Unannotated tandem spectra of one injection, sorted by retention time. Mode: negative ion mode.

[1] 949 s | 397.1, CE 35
146.9   94, 174.9   186, 180.7   154, 185.0   114, 229.2   122, 237.1   382, 253.0   136, 276.1   139, 282.9   163, 287.1   265, 309.1   463, 311.3   366, 315.2   177, 321.2   395, 322.3   263, 323.1   415, 324.2   237, 325.4   804, 331.4   104, 337.1   195, 339.0   281, 343.5   571, 353.2   999, 355.0   671, 370.3   210, 371.4   166, 381.1   236, 383.9   347

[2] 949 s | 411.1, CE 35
139.1   13, 247.1   14, 249.0   23, 267.1   12, 290.9   15, 293.1   20, 305.2   71, 307.2   11, 321.2   24, 323.3   89, 337.4   10, 341.0   13, 349.2   40, 351.4   18, 364.6   95, 365.3   999, 367.2   16, 383.3   32, 391.9   14, 393.3   19

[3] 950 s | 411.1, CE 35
141.2   27, 149.2   24, 161.1   26, 179.0   45, 193.2   35, 207.2   45, 219.1   63, 231.0   86, 232.0   64, 233.1   320, 249.1   28, 251.1   40, 253.4   26, 262.9   39, 267.3   61, 284.3   24, 285.2   44, 289.1   148, 292.0   45, 305.2   57, 306.2   27, 321.9   25, 323.1   999, 325.1   58, 329.1   33, 332.3   45, 349.1   24, 353.1   26, 365.0   116, 366.3   331, 367.2   713, 367.9   36, 369.2   175, 370.3   52, 385.3   25, 394.9   75

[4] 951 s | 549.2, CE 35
443.9   13, 503.4   120, 504.3   999

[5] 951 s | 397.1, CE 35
139.2   80, 161.0   109, 171.3   217, 192.8   194, 214.8   244, 219.3   451, 237.0   237, 241.1   301, 247.1   309, 255.0   266, 265.3   123, 267.3   45, 285.5   194, 309.0   694, 311.3   251, 313.1   105, 319.2   159, 323.2   445, 324.2   323, 325.1   929, 327.0   102, 336.8   73, 339.2   46, 340.9   109, 352.4   73, 353.1   367, 355.1   999, 356.2   174, 357.3   531, 368.1   223, 369.3   453, 371.2   195, 381.2   211, 382.2   101

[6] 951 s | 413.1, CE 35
133.2   191, 151.1   94, 158.8   294, 179.0   113, 191.1   125, 220.2   140, 221.0   189, 223.2   82, 233.1   358, 251.2   463, 255.0   169, 261.2   331, 263.1   167, 264.2   160, 269.2   121, 275.2   173, 279.0   184, 287.2   82, 289.1   340, 291.0   75, 305.4   80, 314.4   106, 323.2   999, 327.2   160, 341.3   123, 353.1   199, 356.4   153, 365.3   77, 366.1   218, 367.2   681, 369.3   104, 371.1   145, 377.4   112, 381.0   100, 385.3   533, 395.1   384

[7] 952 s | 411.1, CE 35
175.1   11, 202.9   15, 212.9   24, 220.9   25, 230.9   11, 233.1   23, 244.1   12, 249.1   26, 260.9   14, 281.0   10, 293.2   16, 303.2   40, 304.6   19, 305.2   63, 321.1   24, 323.1   36, 324.2   23, 325.2   13, 333.3   10, 337.3   11, 339.2   30, 348.6   10, 351.0   68, 365.1   999, 366.1   15, 367.2   38, 369.4   16, 392.6   11, 393.2   29

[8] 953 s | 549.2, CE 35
342.0   12, 503.2   115, 504.2   999

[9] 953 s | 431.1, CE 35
143.1   12, 161.0   305, 179.0   286, 221.0   21, 250.5   40, 251.1   88, 263.0   136, 280.7   32, 282.1   12, 305.1   14, 322.9   82, 341.1   999, 384.0   40, 385.0   39, 412.7   15

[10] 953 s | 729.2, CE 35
385.5   419, 386.1   179, 387.3   713, 405.4   319, 423.3   117, 453.2   103, 462.1   399, 503.4   580, 537.4   288, 566.3   565, 567.6   188, 588.1   999, 639.6   216, 663.3   796, 665.3   793, 666.3   437, 709.3   422

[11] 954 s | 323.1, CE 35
101.0   225, 101.9   120, 110.6   43, 113.0   352, 114.0   140, 119.0   55, 124.9   65, 129.0   58, 130.8   59, 142.9   319, 144.0   143, 155.0   65, 160.9   999, 162.0   549, 179.0   56, 180.1   101, 185.0   38, 198.1   48, 203.1   82, 204.2   146, 215.1   52, 216.1   58, 221.1   233, 222.1   237, 233.0   262, 234.0   612, 236.3   35, 245.2   35, 246.1   47, 250.2   28, 264.0   45, 276.1   89, 278.3   29, 280.2   31, 305.1   454, 306.2   548

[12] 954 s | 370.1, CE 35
160.9   11, 323.1   228, 324.2   999

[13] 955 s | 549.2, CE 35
503.4   233, 504.3   999

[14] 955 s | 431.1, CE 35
130.9   11, 143.0   16, 161.0   344, 179.0   302, 221.0   32, 250.0   14, 251.1   137, 262.8   150, 269.1   12, 281.0   25, 305.0   15, 311.2   16, 322.9   92, 341.0   999, 384.4   59, 385.2   53, 389.3   12, 401.2   12

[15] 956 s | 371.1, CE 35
191.1   12, 323.1   150, 324.2   101, 325.2   999

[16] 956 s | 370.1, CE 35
323.1   397, 324.2   999

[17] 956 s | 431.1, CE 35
142.9   32, 161.0   297, 179.0   288, 221.1   38, 250.9   134, 262.9   164, 268.5   10, 269.3   12, 280.9   71, 305.2   15, 322.9   74, 341.0   999, 342.0   12, 359.0   15, 384.1   24, 385.2   58, 387.6   13, 413.2   18

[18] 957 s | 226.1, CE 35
70.5   17, 96.2   21, 98.9   11, 141.9   14, 144.1   21, 151.9   34, 154.1   34, 170.0   13, 179.9   999, 181.9   25, 197.9   19, 208.2   113, 211.1   17

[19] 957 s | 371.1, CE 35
323.1   153, 324.2   104, 325.1   999

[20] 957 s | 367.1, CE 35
116.1   11, 139.1   19, 141.1   19, 148.8   14, 160.9   50, 175.2   11, 179.0   28, 187.1   63, 190.9   14, 203.2   72, 204.1   113, 204.9   75, 214.9   16, 216.9   18, 218.9   24, 235.1   49, 247.0   88, 260.3   26, 261.2   44, 265.0   11, 267.3   37, 271.1   22, 277.2   134, 288.2   30, 289.2   65, 293.0   76, 303.2   41, 305.5   20, 307.2   150, 321.1   999, 323.0   227, 325.3   113, 331.2   12, 337.3   40, 339.2   40, 349.3   122

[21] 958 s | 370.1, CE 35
161.1   12, 323.1   758, 324.2   999

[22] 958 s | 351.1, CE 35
160.9   21, 178.9   21, 245.1   26, 287.0   13, 305.1   999, 323.2   70

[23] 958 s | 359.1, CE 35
113.1   165, 122.8   290, 151.0   132, 155.2   306, 161.2   135, 167.0   188, 179.0   302, 188.2   179, 197.0   223, 207.1   133, 212.3   229, 217.2   133, 222.3   285, 232.2   206, 239.0   192, 251.4   268, 258.8   195, 262.2   513, 263.1   128, 272.4   174, 280.2   266, 283.4   177, 285.2   213, 286.4   195, 287.2   459, 292.1   336, 313.3   377, 314.4   276, 315.1   999, 317.2   136, 322.2   748, 323.2   773, 328.8   236, 329.6   324, 331.2   305, 341.1   813

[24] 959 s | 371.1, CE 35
323.2   123, 325.1   999

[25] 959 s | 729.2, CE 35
301.2   219, 323.4   254, 327.7   545, 359.4   689, 385.0   885, 386.0   565, 387.4   999, 393.2   129, 405.4   220, 437.1   507, 488.9   653, 503.4   248, 555.3   254, 567.1   147, 601.3   150, 602.6   437, 639.3   525, 665.5   310, 668.4   579, 708.2   311, 709.3   526, 711.9   273

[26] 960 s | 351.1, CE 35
143.0   13, 161.0   12, 179.1   16, 245.1   18, 286.9   17, 305.1   999, 307.2   19, 323.2   68

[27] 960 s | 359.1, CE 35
125.4   184, 141.0   486, 155.1   208, 159.8   280, 179.1   267, 180.0   175, 181.0   304, 194.9   204, 197.0   402, 198.9   268, 215.2   260, 232.2   243, 236.3   149, 245.0   158, 258.9   155, 262.2   339, 263.0   380, 269.1   543, 271.4   223, 274.3   223, 281.2   789, 287.1   235, 291.2   483, 292.2   615, 298.6   307, 299.3   510, 310.4   181, 314.5   276, 315.2   999, 322.1   629, 323.1   878, 328.1   288, 329.3   166, 331.2   594, 340.2   648, 341.0   200

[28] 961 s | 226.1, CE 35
138.0   999, 164.2   672, 185.1   295, 199.0   467, 211.2   801

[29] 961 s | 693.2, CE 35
471.3   236, 514.5   999, 552.0   582, 620.0   345, 640.4   173, 648.1   685

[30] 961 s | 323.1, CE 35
96.9   40, 99.0   37, 101.0   390, 102.0   49, 110.9   42, 113.0   438, 113.9   155, 118.9   86, 125.0   88, 129.0   43, 131.0   54, 143.0   331, 144.0   155, 154.9   39, 160.1   45, 161.0   999, 162.0   686, 166.8   46, 179.0   165, 180.1   91, 197.9   44, 203.0   124, 204.0   149, 214.6   38, 221.1   166, 222.0   204, 233.1   440, 234.1   661, 236.1   53, 251.8   50, 264.1   60, 275.3   46, 276.1   53, 296.2   37, 305.1   318, 306.2   451

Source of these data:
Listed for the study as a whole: food metagenome, blank sample
Mass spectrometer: LTQ-FT (Thermo Fisher Scientific)
This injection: food: Honey; organism: food metagenome
Study: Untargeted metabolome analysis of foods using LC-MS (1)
